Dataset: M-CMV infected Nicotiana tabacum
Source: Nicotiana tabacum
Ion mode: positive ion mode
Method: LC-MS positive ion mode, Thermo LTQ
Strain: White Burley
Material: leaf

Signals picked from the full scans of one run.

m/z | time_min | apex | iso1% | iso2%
505.4 | 4.42 | 1.9e4 | 47 | -
504.4 | 4.42 | 1.8e4 | - | -
984.2 | 4.42 | 1.6e4 | 77 | -
258.2 | 4.42 | 1.5e4 | - | -
382.4 | 4.42 | 1.5e4 | - | -
501.5 | 4.42 | 1.2e4 | - | -
338.2 | 4.42 | 1.1e4 | - | -
358.4 | 4.43 | 2.1e4 | - | -
850.9 | 4.44 | 3.8e4 | - | -
502.3 | 4.44 | 2.0e4 | - | -
547.6 | 4.44 | 1.8e4 | - | -
162.2 | 4.44 | 1.6e4 | - | -
513.5 | 4.44 | 1.2e4 | - | -
873.6 | 4.44 | 1.1e4 | - | -
989.5 | 4.45 | 3.3e4 | 47 | 23
545.6 | 4.45 | 3.1e4 | - | -
507.5 | 4.45 | 2.7e4 | - | -
587.5 | 4.45 | 2.0e4 | 58 | -
689.6 | 4.45 | 1.9e4 | - | -
396.3 | 4.45 | 1.5e4 | - | -
684.4 | 4.45 | 1.2e4 | - | -
851.5 | 4.45 | 4.7e4 | 49 | -
860.3 | 4.45 | 3.7e4 | 66 | -
395.4 | 4.45 | 3.5e4 | - | -
863.5 | 4.45 | 1.6e4 | 88 | -
865.5 | 4.45 | 1.5e4 | - | -
437.4 | 4.45 | 1.1e4 | - | -
826.1 | 4.45 | 1.0e4 | - | -
882.2 | 4.45 | 1.0e4 | 73 | -
324.2 | 4.46 | 3.5e4 | - | -
472.3 | 4.46 | 2.7e4 | - | -
407.4 | 4.46 | 2.4e4 | - | -
845.5 | 4.46 | 2.3e4 | - | -
439.4 | 4.46 | 1.7e4 | - | -
477.5 | 4.46 | 1.7e4 | - | -
452.3 | 4.46 | 1.6e4 | - | -
432.3 | 4.46 | 1.4e4 | - | -
685.5 | 4.46 | 1.3e4 | - | -
582.1 | 4.46 | 1.2e4 | - | -
434.4 | 4.46 | 1.0e4 | - | -
